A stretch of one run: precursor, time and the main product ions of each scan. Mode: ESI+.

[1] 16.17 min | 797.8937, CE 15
70-100%: 317.830
30-70%: 792.779,772.730,772.377,736.624,735.936,730.899,704.082,686.120,659.328,624.292,575.805,574.542,129.102,110.072
10-30%: 757.740,757.499,754.352,561.287,462.269,307.055,226.122

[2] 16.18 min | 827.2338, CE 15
70-100%: 781.585,698.635,663.673,645.479
30-70%: 817.629,808.921,792.640,789.737,788.437,785.386,775.618,771.626,749.367,669.828,578.217,507.719,429.179,371.836,214.790,142.187,130.047,110.070

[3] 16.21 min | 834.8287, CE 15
70-100%: 780.892,755.398,753.104,712.329,686.065,619.661
30-70%: 833.161,828.415,826.225,762.361,757.370,741.568,735.041,728.602,674.686,657.043,631.534,572.801,520.933,301.145,267.188,110.072

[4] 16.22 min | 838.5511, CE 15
70-100%: 832.415,678.307,379.696,256.103
30-70%: 830.158,827.075,809.386,776.379,745.399,737.408,690.259,669.199,654.967,653.400,531.098,512.928,485.324,366.040,325.141,237.202,195.093,130.050

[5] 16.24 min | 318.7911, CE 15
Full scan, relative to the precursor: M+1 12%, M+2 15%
70-100%: 172.863
30-70%: 228.798,144.868,128.872
10-30%: 264.703,246.810,244.790,236.837,200.804,174.878,162.832
0-10%: 244.795,237.838,201.868,199.793,188.861,186.807,182.798,157.120,151.993,136.059,132.906

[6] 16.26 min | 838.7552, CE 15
70-100%: 765.026,713.054,709.544,616.076
30-70%: 836.870,800.731,796.097,786.376,783.361,776.799,775.601,760.385,760.055,715.004,650.103,649.349,613.637,477.184,313.209,275.173,166.060,110.071

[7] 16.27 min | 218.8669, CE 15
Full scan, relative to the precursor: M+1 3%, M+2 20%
70-100%: 173.870,132.908,128.871,116.915

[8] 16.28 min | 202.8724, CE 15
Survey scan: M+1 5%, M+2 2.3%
70-100%: 188.824,187.099,147.913

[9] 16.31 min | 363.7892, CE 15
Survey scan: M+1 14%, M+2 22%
70-100%: 172.862
30-70%: 231.806,229.803,228.799,173.866,128.871
10-30%: 322.804,321.353,318.797,275.800,274.804,274.797,267.857,267.285,254.935,246.810,246.804,245.799,244.795,236.856,199.794,141.071

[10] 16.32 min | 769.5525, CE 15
70-100%: 714.128,687.242,261.991,110.071
30-70%: 757.165,713.922,711.490,695.036,675.550,642.814,627.172,617.560,586.538,586.484,584.256,575.775,552.260,503.134,464.268,368.210,325.141,184.071

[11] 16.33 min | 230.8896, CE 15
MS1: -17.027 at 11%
70-100%: 207.962,132.906,132.902,130.898
30-70%: 192.789,173.935,171.935,152.907,150.918,149.151,131.916,130.912,129.915,100.953
10-30%: 204.838,199.216,174.857,150.911,147.913,142.927,132.911,130.915

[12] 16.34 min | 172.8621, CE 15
70-100%: 148.044

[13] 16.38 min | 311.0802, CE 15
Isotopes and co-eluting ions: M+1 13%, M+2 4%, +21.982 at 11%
70-100%: 209.874
30-70%: 250.898,210.872,209.870
10-30%: 286.786,282.861,267.961,262.044,252.899,248.826,225.872,224.907,214.831,211.879,211.867,210.080,204.835,163.919,156.893,154.130,140.957,112.900

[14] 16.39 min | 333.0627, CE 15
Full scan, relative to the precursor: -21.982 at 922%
70-100%: 187.833
30-70%: 233.834,232.266,205.843,202.840,174.097
10-30%: 278.836,276.839,273.804,267.843,255.320,249.834,249.827,238.860,212.821,206.823,187.838,149.916,146.990,135.954,132.902,128.871

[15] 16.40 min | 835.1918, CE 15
70-100%: 774.493,764.803,720.596,656.663,648.973,622.078,608.568,394.188
30-70%: 814.817,803.157,774.365,759.767,743.334,696.673,660.541,631.573,597.653,596.600,546.718,366.137,274.120,111.076

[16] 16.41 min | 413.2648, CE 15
70-100%: 266.805,260.766,204.833
30-70%: 413.262,355.804,351.766,349.761,327.809,325.843,283.818,276.766,275.213,265.815,265.804,263.816,263.764,261.779,248.826,228.826,212.104,205.833,136.065

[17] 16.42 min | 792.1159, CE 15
70-100%: 740.364,733.472,610.646,594.649,584.534,533.418,478.703,330.074,235.119,234.055,196.044,192.103
30-70%: 768.327,740.990,728.025,722.998,658.633,616.753,606.291,551.643,345.030,330.110

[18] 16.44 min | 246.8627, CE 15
70-100%: 149.907,132.904
30-70%: 214.872,208.810,173.077,160.934,157.898,137.984,128.875
10-30%: 237.154,213.057,200.836,189.908,188.902,177.940,176.915,144.915,115.909,113.889,111.871

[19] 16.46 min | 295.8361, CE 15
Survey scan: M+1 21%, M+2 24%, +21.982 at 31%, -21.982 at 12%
70-100%: 173.870,171.874,129.881
30-70%: 258.894,233.859,221.834,220.878,217.867,214.830,204.834,191.842,189.871,189.866,183.943,181.851,176.888,172.864,171.860,156.861,128.881,127.865,100.933

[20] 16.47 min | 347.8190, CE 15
70-100%: 204.832,136.062
10-30%: 258.835,238.810,222.842,212.826,206.831,156.891,129.901,111.894
0-10%: 309.131,274.822,266.837,257.818,248.823,231.844,229.825,202.830,169.849,157.896,120.948,116.158

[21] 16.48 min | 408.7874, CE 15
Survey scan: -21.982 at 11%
70-100%: 264.800
30-70%: 326.807,306.776,304.761,274.799,260.764,246.806,233.801,218.867,205.839,172.862,163.987,150.043
10-30%: 304.796,302.759,301.769,270.783,264.859,257.274,173.869,172.888,144.869

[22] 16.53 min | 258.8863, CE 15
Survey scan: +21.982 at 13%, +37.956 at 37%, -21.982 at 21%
70-100%: 172.864,172.858
30-70%: 200.928,190.058,174.104,173.870,166.964,144.865,143.071,129.878,120.952,113.906
10-30%: 243.016,207.112,170.869,132.870,128.860,127.868,126.897

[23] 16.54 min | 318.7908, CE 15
70-100%: 189.869,188.861,172.862,171.857,144.870
30-70%: 259.073,257.836,250.848,216.801,215.787,191.082,186.878,186.830,183.822,176.912,174.887,172.866,171.862
10-30%: 302.867,236.822,185.834,182.860

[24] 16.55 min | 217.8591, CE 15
70-100%: 177.928
30-70%: 143.069

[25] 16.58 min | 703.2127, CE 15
70-100%: 682.105,681.226,579.503,548.289,324.149,286.142
30-70%: 676.595,660.676,633.706,618.633,605.392,576.697,570.801,562.728,559.729,552.106,438.684,437.038,412.130,409.924,243.091,207.043

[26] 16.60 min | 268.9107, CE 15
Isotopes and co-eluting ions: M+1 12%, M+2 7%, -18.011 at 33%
70-100%: 169.100
30-70%: 242.122,230.887,228.885,227.877,212.882,193.871,192.887,186.885,184.889,171.860,161.883,144.852,132.905,128.898,121.884,112.897

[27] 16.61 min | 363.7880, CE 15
70-100%: 306.294,267.993,244.790,204.832,202.813,118.058
30-70%: 341.241,327.815,318.796,276.201,274.804,273.801,265.839,258.065,252.821,206.822,188.866,184.828,180.951,172.863,170.864,128.873

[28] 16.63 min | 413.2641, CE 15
70-100%: 355.803,327.805
30-70%: 397.016,327.814,306.769,305.766,304.757,303.038,301.818,287.797,276.760,265.805,265.205,260.762,224.244,204.836,136.063
10-30%: 362.795,308.816,283.824,228.821,212.779

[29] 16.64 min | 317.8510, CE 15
70-100%: 280.835,238.839,172.867,172.858,171.858,144.870,132.904,116.931
30-70%: 297.753,285.799,274.106,270.286,257.822,253.824,229.857,214.825,190.994,170.892,156.887,132.899,122.939,111.869

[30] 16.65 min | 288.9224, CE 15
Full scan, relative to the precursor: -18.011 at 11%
70-100%: 218.866,129.880
30-70%: 278.760,232.830,229.875,229.852,220.879,185.891,183.114,177.985,172.859,151.126,144.868,144.862,133.913,132.066,128.873,128.868,127.867,115.875,114.880,102.936

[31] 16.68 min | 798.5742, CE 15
70-100%: 755.362,623.644,616.050,196.014
30-70%: 769.573,726.536,723.521,714.475,708.840,708.275,702.628,671.516,663.201,660.029,637.617,625.815,613.420,579.616,505.747,486.231,459.714,374.100

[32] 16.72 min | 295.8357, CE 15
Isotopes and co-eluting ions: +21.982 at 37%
70-100%: 171.859,156.001
30-70%: 217.864,194.882,189.869,140.912,128.871,127.862
10-30%: 238.933,226.896,217.094,215.867,209.871,208.835,205.839,193.113,191.874,191.858,173.862,171.854,169.867,137.183

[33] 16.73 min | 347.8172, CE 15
70-100%: 204.836,204.831,136.060
30-70%: 266.838
10-30%: 311.832,267.841,267.827,266.827,265.831,265.098,255.812,248.832,240.853,230.837,222.850,222.842,220.835,212.820,205.837,183.843,156.892,149.986

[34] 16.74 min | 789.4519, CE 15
70-100%: 527.297
30-70%: 744.243,685.778,662.317,623.006,595.544,424.800,417.897,347.192
10-30%: 744.612,734.088,727.515,716.746,705.525,700.914,657.572,614.119,612.658,558.649,535.636,524.657,444.533

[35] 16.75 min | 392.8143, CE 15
70-100%: 258.833
30-70%: 389.291,367.836,365.006,346.798,332.787,324.897,304.816,290.799,289.806,285.813,281.810,271.783,218.111,190.900,166.149,156.891,140.960,128.872
10-30%: 355.789,331.815,240.901

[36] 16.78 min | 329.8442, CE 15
70-100%: 232.829,172.863
30-70%: 308.817,284.312,251.840,205.858,201.834,161.129,158.932,132.905
10-30%: 257.158,243.880,234.864,232.836,217.842,213.907,198.866,180.915,156.893,149.073,146.068,138.920

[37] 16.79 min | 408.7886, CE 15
70-100%: 264.803
30-70%: 349.770,346.807,339.748,326.802,299.806,298.811,260.767,231.045,228.794,204.832,190.941,149.873
10-30%: 349.837,315.344,307.768,286.783,279.804,206.830,194.864,188.864,171.877

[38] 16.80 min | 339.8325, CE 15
70-100%: 228.826
30-70%: 326.956,304.765,279.838,276.827,269.841,256.881,255.107,254.848,235.835,227.845,212.846,210.896,210.839,208.838,204.988,190.845,189.980,189.865,181.899,156.884,124.077

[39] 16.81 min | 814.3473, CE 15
70-100%: 761.748,721.077,696.968,678.700,659.188,648.725,572.440,448.699,411.173,367.187,110.070
30-70%: 750.186,749.767,730.716,724.443,664.662,650.162,608.116,564.622,542.924,542.705,382.217

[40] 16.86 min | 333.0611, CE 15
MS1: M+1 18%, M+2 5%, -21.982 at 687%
70-100%: 274.861,249.102,189.844,174.879
30-70%: 320.926,291.844,289.858,272.894,255.850,251.831,247.954,242.882,240.875,223.838,205.839,204.890,187.060,186.962,184.855,180.146,163.025,136.061

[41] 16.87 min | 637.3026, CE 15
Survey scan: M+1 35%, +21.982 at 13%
70-100%: 540.665,504.657,438.796
30-70%: 599.672,582.402,562.064,539.974,507.753,468.779,460.770,460.457,431.838,408.851,384.250,373.795,372.787,350.333,346.009,340.800,294.802,144.087,131.044

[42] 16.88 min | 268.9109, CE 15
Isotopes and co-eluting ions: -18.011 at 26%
70-100%: 233.865,213.874
30-70%: 235.924,212.843,209.872,196.831
10-30%: 218.936,211.824,194.920,192.872,190.867,189.026,172.144,171.857,152.903,141.926,128.872,112.900

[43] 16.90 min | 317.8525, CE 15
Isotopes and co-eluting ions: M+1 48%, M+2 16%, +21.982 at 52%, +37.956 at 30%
70-100%: 180.895,156.891
30-70%: 272.955,267.037,264.795,261.831,234.836,227.799,220.885,220.267,219.957,218.828,216.826,194.909,188.857,188.147,172.863,170.835,162.836,154.058,145.939,144.830

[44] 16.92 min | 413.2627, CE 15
70-100%: 327.810
30-70%: 349.752,281.799,265.802
10-30%: 355.809,355.802,355.052,330.847,320.783,309.799,304.796,295.812,289.780,278.778,264.802,256.843,207.861,205.844,204.807,172.864,144.999,142.951

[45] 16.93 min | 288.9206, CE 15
70-100%: 229.872,140.878
30-70%: 270.897,222.842,215.825,213.185,209.843,172.860,169.875,145.874,143.993,139.905,128.869,121.063,113.868
10-30%: 276.726,272.850,247.883,241.813,231.831,174.832,168.922

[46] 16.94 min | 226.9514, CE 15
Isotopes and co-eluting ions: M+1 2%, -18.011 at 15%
70-100%: 161.133,132.902

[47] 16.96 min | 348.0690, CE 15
70-100%: 204.833
30-70%: 136.062
10-30%: 266.835,249.835,248.825,241.131,212.826
0-10%: 272.845,271.844,266.827,240.860,232.051,230.833,222.844,218.252,210.896,209.874,206.834,205.836,202.840,179.955,112.901

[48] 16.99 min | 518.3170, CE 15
70-100%: 184.073
30-70%: 483.289,475.461,471.803,459.250,459.106,456.746,440.735,434.745,427.765,409.921,385.833,382.906,365.731,349.028,346.193,318.082,313.263,281.052,221.017,216.979
10-30%: 299.852

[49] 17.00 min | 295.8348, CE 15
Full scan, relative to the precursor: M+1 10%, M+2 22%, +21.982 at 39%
70-100%: 111.868
30-70%: 282.089,264.145,248.992,227.882,213.142,212.878,210.190,189.868,172.873,171.862,168.040,167.897,152.905,136.059
10-30%: 294.271,276.837,255.883,206.823,190.855

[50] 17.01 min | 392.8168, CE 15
70-100%: 333.781,313.172,303.823,285.813,248.113,242.789,240.884,144.865,126.983
30-70%: 358.768,347.818,311.162,302.822,292.749,289.793,262.864,247.841,212.827,202.852,168.950,137.924,134.907

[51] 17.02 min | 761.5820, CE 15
70-100%: 742.258,732.968
30-70%: 718.586,700.562,600.234,538.289,524.788,517.492,496.998,485.853,483.193,463.029,452.202,441.093,419.694,405.712,374.938,350.348,290.119,255.147,212.036,209.035

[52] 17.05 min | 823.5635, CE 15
70-100%: 651.751
30-70%: 798.560,781.825,767.661,743.279,725.540,684.837,654.472,605.783,500.572,465.973,463.753,243.151,158.967
10-30%: 779.650,762.779,738.610,693.566,663.675,650.617,558.613,184.061

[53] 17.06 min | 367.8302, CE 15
70-100%: 204.833
30-70%: 289.840,285.806,285.788,278.830,266.845,265.846,264.813,258.830,256.830,251.842,232.978,191.869,150.968
10-30%: 293.823,274.822,256.948,234.837,194.139,192.828,161.136,127.994

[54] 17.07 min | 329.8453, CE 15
70-100%: 252.846,249.832
30-70%: 290.856,288.847,272.853,272.800,271.196,268.267,250.813,235.855,233.822,212.886,210.883,206.824,205.840,201.832,197.836,174.907,172.865,165.111,140.917,132.906

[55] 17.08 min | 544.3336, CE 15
70-100%: 449.436,419.204,403.928,345.899,232.031,170.927
30-70%: 528.724,502.011,482.761,459.789,434.740,416.746,395.913,368.814,363.825,357.764,350.905,337.753,319.835,312.808,270.196,185.072

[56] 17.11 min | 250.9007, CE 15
70-100%: 192.070,136.062

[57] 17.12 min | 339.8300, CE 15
70-100%: 264.801,190.838
30-70%: 322.847,320.887,300.840,278.884,276.829,275.840,266.195,233.855,231.991,208.854,206.901,198.829,191.858,179.987,171.854,168.084,127.890,120.059
10-30%: 211.884,142.054

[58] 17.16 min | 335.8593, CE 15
70-100%: 317.860,299.844,276.911,274.865,174.881
30-70%: 290.864,289.844,287.856,279.845,260.783,257.853,255.850,250.839,230.827,206.903,191.845,188.837,187.830,173.122,171.857,109.979,108.974

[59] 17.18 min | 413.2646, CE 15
70-100%: 355.804
30-70%: 413.262,409.944,355.795,341.881,282.772,281.803,276.758,272.923,266.805,265.813,205.846,128.943
10-30%: 354.809,327.809,326.805,307.875,304.753,299.941,298.803,219.086,190.898

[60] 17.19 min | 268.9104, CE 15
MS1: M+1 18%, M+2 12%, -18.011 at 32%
70-100%: 230.884,171.837,144.924
30-70%: 210.870,140.954

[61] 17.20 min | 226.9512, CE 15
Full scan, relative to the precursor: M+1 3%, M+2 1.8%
70-100%: 104.723
30-70%: 184.064,113.159

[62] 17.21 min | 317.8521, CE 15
70-100%: 259.847,224.907,221.081,195.835
30-70%: 263.272,260.894,257.860,238.888,236.868,236.861,232.860,227.873,216.825,215.827,192.828,191.826,190.846,187.885,178.907,134.945,133.906,132.920

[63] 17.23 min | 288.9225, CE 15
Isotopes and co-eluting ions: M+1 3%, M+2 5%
70-100%: 129.880
30-70%: 286.781,253.093,249.050,233.807,231.196,228.919,212.871,185.848,184.905,172.096,126.876,112.111

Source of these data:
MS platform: Waters SYNAPT G2-S
